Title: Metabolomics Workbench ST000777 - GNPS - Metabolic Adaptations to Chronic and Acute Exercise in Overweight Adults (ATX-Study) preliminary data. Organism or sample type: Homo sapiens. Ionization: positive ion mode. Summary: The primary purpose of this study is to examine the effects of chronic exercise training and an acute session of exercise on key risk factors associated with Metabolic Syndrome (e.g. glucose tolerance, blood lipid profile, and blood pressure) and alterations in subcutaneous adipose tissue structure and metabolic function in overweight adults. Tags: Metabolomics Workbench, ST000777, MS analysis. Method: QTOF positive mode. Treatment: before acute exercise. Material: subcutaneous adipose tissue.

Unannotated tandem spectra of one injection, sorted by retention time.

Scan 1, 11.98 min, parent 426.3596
59.0643 (0.020), 83.0849 (0.024), 83.0887 (0.060), 88.1137 (0.800), 100.1149 (0.232), 102.1314 (0.040), 127.0766 (0.045), 143.1062 (0.167), 162.1250 (0.034), 288.9261 (0.158), 305.9545 (0.093), 339.1594 (0.073), 339.2412 (0.098), 349.0229 (0.050), 354.8686 (0.044), 409.2594 (0.081), 409.2794 (0.027), 426.3559 (1.000)

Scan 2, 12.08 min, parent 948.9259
88.1134 (0.069), 563.5381 (0.082), 577.5162 (0.169), 591.5719 (0.055), 599.5007 (0.042), 601.5129 (0.078), 602.5137 (0.014), 603.5362 (0.101), 605.5472 (0.020), 627.5303 (0.012), 644.5267 (0.014), 647.5830 (0.014), 647.6252 (0.076), 649.5151 (0.061), 649.6453 (1.000), 651.5292 (0.072), 661.6152 (0.037), 675.6602 (0.801), 677.6803 (0.090), 689.6401 (0.019), 703.7019 (0.028), 866.7413 (0.012), 879.7365 (0.063), 880.7311 (0.016), 882.7125 (0.013), 882.7658 (0.032), 931.7726 (0.075), 931.8948 (0.120)

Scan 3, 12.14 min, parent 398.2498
73.0308 (0.139), 84.0837 (0.037), 87.0460 (0.076), 88.1139 (1.000), 102.1290 (0.103), 143.1053 (0.073), 174.0486 (0.054), 260.9347 (0.131), 269.0919 (0.133), 269.1108 (0.100), 276.9550 (0.135), 278.9450 (0.136), 294.0137 (0.070), 297.2230 (0.105), 309.9723 (0.143), 311.1700 (0.036), 313.0239 (0.072), 316.1995 (0.108), 337.9703 (0.037), 338.9691 (0.187), 381.2143 (0.158)

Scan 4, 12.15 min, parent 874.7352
263.2375 (0.021), 265.2521 (0.017), 313.2721 (0.012), 339.2893 (0.013), 573.4873 (0.018), 574.4885 (0.014), 575.5020 (1.000), 576.5085 (0.034), 577.5175 (0.687), 600.5028 (0.016), 601.5173 (0.811), 602.5190 (0.010), 603.5312 (0.196), 839.7447 (0.017), 857.7513 (0.139), 871.9937 (0.013)

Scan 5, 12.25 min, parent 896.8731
264.2681 (0.080), 575.5019 (0.204), 577.5176 (0.029), 597.4857 (0.321), 599.5016 (1.000), 601.5164 (0.294), 614.6220 (0.101), 623.5012 (0.070), 625.5188 (0.038), 861.7263 (0.039), 879.7395 (0.458), 896.8725 (0.751)

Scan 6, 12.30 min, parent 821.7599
521.4579 (0.463), 522.4591 (0.791), 523.4692 (0.324), 524.4732 (0.538), 547.4705 (0.545), 548.4733 (1.000), 549.4860 (0.331), 550.4896 (0.648), 575.5013 (0.339), 576.5054 (0.826), 577.5187 (0.084), 578.5174 (0.173), 603.5334 (0.122), 604.5359 (0.265), 786.7051 (0.034), 804.7159 (0.102), 819.1381 (0.035)

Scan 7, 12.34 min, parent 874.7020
263.2372 (0.020), 265.2523 (0.014), 313.2724 (0.012), 573.4859 (0.019), 574.4894 (0.013), 575.5015 (1.000), 576.5039 (0.034), 577.5162 (0.697), 600.5037 (0.018), 601.5166 (0.819), 603.5324 (0.169), 839.7458 (0.018), 857.7555 (0.124), 871.9847 (0.014)

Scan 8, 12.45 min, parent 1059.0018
575.5020 (0.028), 589.5168 (0.008), 603.5330 (0.171), 659.5926 (0.007), 673.6113 (0.007), 687.6247 (0.007), 701.6459 (0.006), 757.7020 (0.025), 759.7192 (0.315), 761.7369 (0.055), 773.7353 (0.008), 785.7369 (0.027), 787.7482 (0.012), 1041.9781 (0.006), 1058.9972 (1.000)

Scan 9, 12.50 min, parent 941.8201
59.0633 (0.038), 88.1127 (0.006), 856.7431 (0.179), 881.7505 (0.137), 883.7623 (0.082), 941.8226 (1.000)

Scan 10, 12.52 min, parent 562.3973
88.1142 (0.218), 102.1310 (0.035), 392.2337 (0.014), 413.2734 (0.007), 442.2030 (0.022), 482.4082 (0.030), 502.1343 (0.023), 527.3256 (0.016), 562.3981 (1.000)

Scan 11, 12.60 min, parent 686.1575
123.1185 (0.024), 342.0306 (0.005), 431.0828 (0.008), 545.8857 (0.009), 612.5693 (0.009), 649.1170 (0.016), 649.1449 (0.007), 649.6187 (0.037), 683.9672 (0.013), 686.1580 (1.000)

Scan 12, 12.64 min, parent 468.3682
88.1154 (0.152), 89.0597 (0.120), 102.1300 (0.058), 133.0889 (0.240), 177.1200 (0.107), 260.0106 (0.074), 282.1461 (0.019), 283.1736 (1.000), 336.8576 (0.042), 363.2361 (0.088), 383.1218 (0.090), 406.0591 (0.093), 408.2250 (0.023), 417.0238 (0.071), 433.2649 (0.072), 433.3177 (0.072), 451.3617 (0.319)

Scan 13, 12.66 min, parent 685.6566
123.1182 (0.014), 295.1627 (0.007), 439.3772 (0.014), 440.3623 (0.005), 440.3874 (0.019), 467.4051 (0.039), 468.4169 (0.042), 495.4348 (0.008), 496.4406 (0.008), 547.2722 (0.015), 570.3888 (0.009), 570.4061 (0.011), 581.5305 (0.008), 582.4549 (0.006), 587.5328 (0.019), 649.1120 (0.038), 668.4595 (0.013), 668.5490 (0.007), 685.6578 (1.000)

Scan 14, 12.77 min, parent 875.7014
263.2360 (0.023), 265.2530 (0.018), 574.4881 (0.018), 575.5007 (0.600), 576.5055 (1.000), 577.5140 (0.456), 578.5210 (0.667), 601.5142 (0.508), 602.5208 (0.858), 603.5324 (0.099), 604.5367 (0.174), 840.7492 (0.024), 858.7574 (0.163), 872.9897 (0.021), 875.7040 (0.221)

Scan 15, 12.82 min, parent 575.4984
263.2372 (0.007), 515.1765 (0.005), 515.2023 (0.006), 575.5025 (1.000)

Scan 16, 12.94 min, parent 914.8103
59.0630 (0.013), 88.1131 (0.013), 565.5385 (0.010), 591.5375 (0.006), 601.5159 (0.063), 603.5201 (0.007), 615.5306 (0.110), 617.5233 (0.009), 617.5496 (0.056), 627.5336 (0.006), 829.7170 (0.029), 854.7263 (0.029), 856.7382 (0.065), 879.7408 (0.008), 897.7571 (0.020), 897.8157 (0.008), 914.8036 (1.000)

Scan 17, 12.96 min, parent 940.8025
59.0633 (0.027), 80.9518 (0.013), 88.1143 (0.019), 551.4876 (0.010), 573.4994 (0.011), 591.5294 (0.011), 599.4903 (0.022), 599.5133 (0.011), 626.5281 (0.033), 641.5547 (0.017), 643.5568 (0.015), 740.6520 (0.012), 827.7222 (0.013), 853.7158 (0.019), 855.7352 (1.000), 855.8169 (0.013), 858.7407 (0.022), 858.7788 (0.013), 880.3891 (0.013), 880.7420 (0.156), 882.7549 (0.403), 896.7615 (0.018), 923.8143 (0.018)

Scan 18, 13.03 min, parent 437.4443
88.1136 (1.000), 102.1300 (0.055), 149.0234 (0.107), 150.0255 (0.149), 256.9647 (0.378), 317.0205 (0.156), 336.1882 (0.161), 350.2336 (0.025), 350.3353 (0.051), 354.1941 (0.305), 354.2215 (0.152), 377.1229 (0.079), 377.1704 (0.052), 377.2015 (0.563), 377.2271 (0.052), 377.2433 (0.393), 392.2837 (0.147), 420.3167 (0.055), 437.4472 (0.734)

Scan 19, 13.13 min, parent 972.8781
88.0771 (0.006), 88.1136 (0.113), 577.5153 (0.015), 601.5231 (0.011), 603.5327 (0.012), 673.6102 (0.010), 675.6366 (0.007), 847.5359 (0.012), 903.7287 (0.013), 906.7603 (0.017), 972.8865 (1.000)

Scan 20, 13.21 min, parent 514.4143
88.1138 (1.000), 102.1276 (0.093), 134.0946 (0.035), 305.1987 (0.080), 328.2014 (0.139), 329.2020 (0.056), 394.1237 (0.091), 413.2648 (0.888), 429.1753 (0.032), 429.2323 (0.064), 454.1106 (0.131)

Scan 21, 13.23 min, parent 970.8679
88.0764 (0.010), 88.1139 (0.111), 575.5028 (0.012), 593.2592 (0.020), 601.5117 (0.007), 601.5261 (0.009), 621.2881 (0.010), 635.3409 (0.008), 827.7036 (0.027), 845.5201 (0.012), 845.5488 (0.031), 854.7220 (0.007), 875.5757 (0.017), 883.7389 (0.014), 885.7722 (0.047), 887.6191 (0.012), 901.7095 (0.014), 904.7559 (0.009), 905.6169 (0.017), 905.6460 (0.013), 910.7817 (0.039), 910.8209 (0.013), 912.7663 (0.008), 935.6804 (0.016), 953.8145 (0.009), 953.8562 (0.008), 967.7707 (0.010), 970.8713 (1.000)

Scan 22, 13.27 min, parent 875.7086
263.2361 (0.023), 574.4911 (0.019), 575.5007 (0.590), 576.5048 (1.000), 577.5172 (0.386), 578.5201 (0.651), 601.5166 (0.406), 602.5206 (0.833), 603.5306 (0.082), 604.5370 (0.176), 840.7494 (0.022), 858.7602 (0.160), 872.9849 (0.020), 875.7059 (0.293)

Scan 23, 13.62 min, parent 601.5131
88.1158 (0.007), 133.0871 (0.013), 177.1108 (0.013), 384.3138 (0.008), 413.2598 (0.006), 415.2523 (0.041), 416.2581 (0.071), 481.1992 (0.006), 481.2152 (0.014), 519.2659 (0.013), 541.2584 (0.030), 584.4484 (0.033), 601.5146 (1.000)

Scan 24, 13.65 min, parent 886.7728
263.2441 (0.005), 339.2899 (0.008), 413.2637 (0.005), 573.4854 (0.008), 575.5073 (0.006), 587.5035 (0.097), 589.5175 (0.162), 591.5150 (0.010), 591.5356 (0.005), 599.5014 (0.065), 601.5163 (0.127), 603.5238 (0.030), 613.5120 (0.006), 745.5010 (0.006), 801.6987 (0.009), 851.5706 (0.008), 869.3703 (0.011), 869.7452 (0.028), 869.7748 (0.021), 886.7796 (1.000)

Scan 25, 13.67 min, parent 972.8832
88.0762 (0.006), 88.1135 (0.120), 467.3685 (0.008), 467.4026 (0.006), 577.5207 (0.022), 601.5150 (0.006), 603.5343 (0.024), 609.4634 (0.005), 623.2921 (0.011), 651.5394 (0.006), 673.6007 (0.013), 814.6175 (0.008), 847.5516 (0.022), 854.7211 (0.017), 877.5904 (0.008), 887.7155 (0.008), 903.7194 (0.011), 903.7382 (0.016), 904.7381 (0.017), 906.7520 (0.035), 912.7996 (0.014), 937.6645 (0.007), 937.7026 (0.009), 955.6743 (0.008), 955.7585 (0.008), 955.7869 (0.007), 969.7449 (0.010), 972.8848 (1.000)

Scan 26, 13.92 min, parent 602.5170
88.1140 (0.146), 212.1183 (0.023), 416.2535 (0.009), 417.2507 (0.017), 537.2634 (0.018), 555.2548 (0.005), 585.4336 (0.013), 602.5173 (1.000)

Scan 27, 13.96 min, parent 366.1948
88.1134 (0.461), 100.1151 (0.011), 102.1281 (0.037), 128.9507 (0.013), 201.0511 (0.113), 203.0554 (0.040), 261.9273 (0.018), 263.0209 (0.037), 279.0938 (1.000), 280.9966 (0.076), 286.8888 (0.019), 296.9092 (0.029), 305.9621 (0.020), 305.9826 (0.015), 306.0584 (0.089), 314.9257 (0.050), 321.9691 (0.041), 324.1622 (0.031), 331.9463 (0.031), 348.9783 (0.021), 349.2921 (0.021)

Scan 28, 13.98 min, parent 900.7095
263.2373 (0.015), 265.2530 (0.016), 339.2895 (0.014), 577.5156 (0.014), 599.5016 (0.044), 600.5057 (0.022), 601.5161 (1.000), 602.5179 (0.029), 603.5316 (0.548), 605.5405 (0.012), 627.5344 (0.018), 865.7606 (0.015), 883.7680 (0.150)

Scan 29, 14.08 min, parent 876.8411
265.2522 (0.015), 575.5014 (0.056), 576.5049 (0.052), 577.5173 (1.000), 578.5204 (0.037), 579.5282 (0.060), 601.5168 (0.011), 602.5204 (0.041), 603.5325 (0.617), 604.5364 (0.010), 605.5443 (0.025), 859.7696 (0.037)

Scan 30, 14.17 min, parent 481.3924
88.1144 (0.319), 89.1157 (0.119), 90.1172 (0.009), 90.1239 (0.018), 132.1409 (0.033), 257.0010 (0.062), 373.9680 (0.056), 413.2666 (0.207), 421.2056 (0.179), 481.3957 (1.000)

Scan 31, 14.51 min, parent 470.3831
88.1143 (0.313), 102.1281 (0.037), 385.1788 (0.022), 470.3813 (1.000)

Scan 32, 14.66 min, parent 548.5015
88.1147 (0.172), 102.1292 (0.086), 107.0507 (0.195), 149.0589 (0.336), 163.1085 (0.043), 167.0684 (0.130), 167.0781 (0.064), 219.1756 (0.038), 306.1403 (0.034), 313.2364 (0.035), 317.1095 (0.070), 419.3493 (0.773), 444.1578 (0.025), 451.3494 (0.025), 460.2778 (0.025), 461.2800 (0.034), 471.2282 (0.077), 475.4141 (0.893), 475.4565 (0.026), 488.2737 (0.052), 489.2375 (0.035), 489.2564 (0.074), 489.2910 (0.052), 513.3320 (0.036), 531.2769 (0.036), 531.3599 (0.054), 531.4795 (0.200), 548.5034 (1.000)

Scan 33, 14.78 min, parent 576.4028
102.1288 (0.043), 133.0880 (0.008), 233.1890 (0.005), 277.2166 (0.022), 447.2595 (0.042), 516.1671 (0.030), 559.3831 (0.147), 576.4084 (1.000)

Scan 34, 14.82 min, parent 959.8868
100.1139 (0.030), 102.1289 (0.015), 601.5139 (0.014), 602.5322 (0.017), 603.5425 (0.007), 604.5568 (0.007), 632.5709 (0.007), 659.5941 (0.013), 660.5969 (0.048), 662.6147 (0.013), 662.6374 (0.005), 853.7206 (0.008), 877.7220 (0.296), 899.7004 (0.019), 901.7156 (0.015), 959.8759 (1.000)

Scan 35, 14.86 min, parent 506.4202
84.0792 (0.019), 88.1138 (0.366), 102.1312 (0.099), 116.1440 (1.000), 223.1300 (0.021), 265.8848 (0.046), 302.0212 (0.012), 342.0614 (0.013), 402.0492 (0.056), 402.2148 (0.042), 405.2393 (0.071), 421.1443 (0.058), 446.1614 (0.045), 446.1868 (0.030), 446.2455 (0.022), 471.2179 (0.069), 489.1968 (0.156), 489.2653 (0.047), 489.3045 (0.062), 506.4225 (0.601)

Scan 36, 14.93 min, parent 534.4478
87.0652 (0.018), 88.1133 (0.458), 102.1291 (0.030), 143.1571 (0.105), 331.2127 (0.178), 397.0440 (0.467), 439.1314 (0.635), 499.2218 (0.044), 517.2321 (0.222), 517.3573 (0.178), 517.4144 (1.000), 534.4417 (0.926)

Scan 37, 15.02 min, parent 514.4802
88.1134 (1.000), 102.1272 (0.046), 328.2011 (0.033), 329.2042 (0.066), 413.2654 (0.615), 431.2461 (0.037), 514.4782 (0.645)

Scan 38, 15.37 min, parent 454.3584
88.1136 (0.212), 102.1285 (0.037), 237.0128 (0.040), 262.9803 (0.014), 263.0191 (0.078), 301.1434 (0.048), 394.0298 (0.023), 413.2651 (1.000), 454.3555 (0.339)

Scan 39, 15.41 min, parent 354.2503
57.0762 (0.057), 60.0845 (0.030), 84.0818 (0.035), 87.0460 (0.071), 88.1137 (1.000), 102.0905 (0.058), 102.1301 (0.013), 104.9934 (0.065), 107.9676 (0.119), 117.0176 (0.089), 143.1096 (0.030), 186.9939 (0.052), 205.0688 (0.054), 207.1045 (0.182), 225.0729 (0.057), 225.1111 (0.124), 249.1013 (0.060), 253.1193 (0.040), 267.1684 (0.145), 269.0029 (0.125), 293.9836 (0.065), 294.0005 (0.065), 294.0283 (0.109), 319.2266 (0.170), 337.1545 (0.210), 337.1704 (0.116), 337.2223 (0.140), 337.2352 (0.163)

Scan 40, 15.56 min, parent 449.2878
59.0624 (0.137), 102.1273 (0.035), 157.9783 (0.008), 215.0871 (0.006), 255.0238 (0.010), 263.0194 (0.011), 278.9553 (0.007), 311.0084 (0.011), 326.8822 (0.012), 344.9596 (0.006), 344.9981 (0.008), 354.9500 (0.020), 361.1147 (0.012), 364.0132 (0.021), 364.0698 (0.017), 366.2160 (0.050), 367.1057 (0.017), 370.9532 (0.017), 371.9814 (0.008), 372.1162 (0.013), 388.9411 (0.013), 388.9985 (0.009), 389.0176 (0.060), 390.0058 (0.009), 404.9513 (0.013), 405.0194 (0.013), 449.2875 (1.000)

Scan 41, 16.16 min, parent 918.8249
59.0634 (0.022), 88.1133 (0.039), 573.4923 (0.019), 575.5102 (0.006), 577.5175 (0.015), 590.5007 (0.006), 591.5352 (0.008), 599.4981 (0.006), 603.5312 (0.026), 604.5320 (0.014), 605.5496 (0.011), 617.5353 (0.009), 618.5314 (0.006), 619.5341 (0.016), 619.5660 (0.036), 645.5685 (0.006), 762.5375 (0.006), 823.4629 (0.033), 841.4577 (0.010), 852.7070 (0.015), 858.7014 (0.015), 858.7454 (0.005), 859.5873 (0.008), 865.7641 (0.007), 883.5627 (0.010), 883.7369 (0.009), 901.7480 (0.010), 918.8313 (1.000)

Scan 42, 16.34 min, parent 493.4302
60.0840 (0.028), 102.1290 (1.000), 103.1322 (0.280), 364.1758 (0.023), 420.2354 (0.019), 476.2977 (0.037)

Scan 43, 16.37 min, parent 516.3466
88.1171 (0.028), 121.0636 (0.010), 133.0813 (0.017), 233.1930 (0.013), 277.2120 (0.015), 277.2355 (0.034), 321.2451 (0.021), 359.2003 (0.097), 359.2321 (0.017), 387.2045 (0.009), 434.9517 (0.018), 456.0042 (0.013), 456.0630 (0.006), 456.1202 (0.019), 471.3150 (0.006), 471.3318 (0.019), 499.4387 (0.010), 516.3505 (1.000)

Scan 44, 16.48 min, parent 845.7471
351.1327 (0.006), 545.4534 (0.024), 546.4601 (0.035), 547.4677 (0.073), 548.4747 (0.120), 549.4869 (0.018), 550.4907 (0.034), 571.4805 (0.007), 572.4749 (0.019), 573.4859 (0.035), 574.4916 (0.059), 599.4957 (0.032), 600.5020 (0.063), 601.5148 (0.006), 602.5209 (0.018), 660.5972 (0.007), 758.5652 (0.016), 785.4359 (0.007), 828.6597 (0.013), 828.7021 (0.076), 845.7378 (1.000)

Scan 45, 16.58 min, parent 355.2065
88.1163 (0.255), 89.1150 (0.082), 98.9769 (0.022), 102.1287 (0.066), 165.0723 (0.084), 166.0777 (0.098), 216.8915 (0.128), 234.9034 (1.000), 276.8480 (0.109), 294.8709 (0.187), 294.9266 (0.971), 294.9469 (0.075), 295.0321 (0.112)

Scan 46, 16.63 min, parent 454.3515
88.1135 (0.212), 102.1288 (0.055), 227.0802 (0.028), 237.0082 (0.051), 263.0152 (0.048), 301.1418 (0.035), 334.1354 (0.034), 394.0178 (0.037), 413.2661 (1.000), 437.3532 (0.026), 454.3542 (0.387)

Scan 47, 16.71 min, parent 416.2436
73.0302 (0.044), 88.1136 (1.000), 89.0615 (0.038), 89.1149 (0.023), 220.9574 (0.024), 234.9131 (0.024), 235.8932 (0.061), 286.9000 (0.030), 295.9225 (0.021), 295.9796 (0.034), 296.0403 (0.027), 309.9623 (0.028), 311.9053 (0.028), 311.9726 (0.028), 312.0244 (0.021), 314.9207 (0.021), 330.9791 (0.051), 337.9201 (0.022), 355.9530 (0.026), 355.9728 (0.041), 371.2308 (0.158), 380.9182 (0.047), 381.1949 (0.078), 398.9619 (0.032), 399.1564 (0.032), 399.2130 (0.235), 399.2686 (0.024), 399.3539 (0.040)

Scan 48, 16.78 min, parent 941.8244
59.0638 (0.034), 856.7396 (0.149), 881.5672 (0.021), 881.7485 (0.059), 883.7410 (0.006), 883.7718 (0.040), 941.8209 (1.000)

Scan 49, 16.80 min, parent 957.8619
100.1136 (0.059), 101.1106 (0.010), 102.1297 (0.011), 291.2371 (0.013), 576.5228 (0.013), 577.5230 (0.044), 602.5110 (0.016), 603.5374 (0.069), 658.5980 (0.027), 660.6042 (0.023), 815.6468 (0.015), 851.6971 (0.017), 855.7212 (0.013), 875.6940 (0.044), 875.7235 (0.020), 895.7509 (0.009), 897.7001 (0.019), 940.7281 (0.009), 940.7617 (0.057), 940.8084 (0.023), 957.8645 (1.000)

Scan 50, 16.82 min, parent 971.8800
88.1145 (0.058), 89.1134 (0.015), 384.0758 (0.011), 576.5127 (0.018), 601.5291 (0.013), 602.4986 (0.027), 621.2851 (0.032), 622.2981 (0.050), 700.5096 (0.015), 828.7065 (0.037), 845.5227 (0.011), 846.5499 (0.128), 853.7137 (0.027), 855.7315 (0.021), 876.5812 (0.057), 884.6861 (0.016), 886.7927 (0.022), 903.7313 (0.011), 905.7606 (0.036), 905.7924 (0.017), 906.6241 (0.017), 906.6499 (0.044), 906.6766 (0.011), 911.6661 (0.011), 911.7982 (0.028), 936.6611 (0.039), 936.6998 (0.070), 971.8770 (1.000)

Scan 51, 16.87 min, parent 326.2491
57.0729 (0.022), 73.0314 (0.168), 84.0836 (0.062), 87.0464 (0.228), 88.1137 (1.000), 89.0616 (0.045), 89.1175 (0.018), 102.1307 (0.019), 104.9932 (0.020), 107.9678 (0.244), 127.0863 (0.043), 133.0878 (0.066), 175.0608 (0.025), 175.0975 (0.203), 179.0692 (0.019), 239.1535 (0.089), 253.1267 (0.015), 263.1459 (0.078), 265.9553 (0.329), 265.9893 (0.110), 266.1567 (0.063), 266.9810 (0.031), 281.1242 (0.185), 284.1625 (0.065), 308.1951 (0.034), 309.1201 (0.101), 309.2168 (0.135), 309.2330 (0.051)
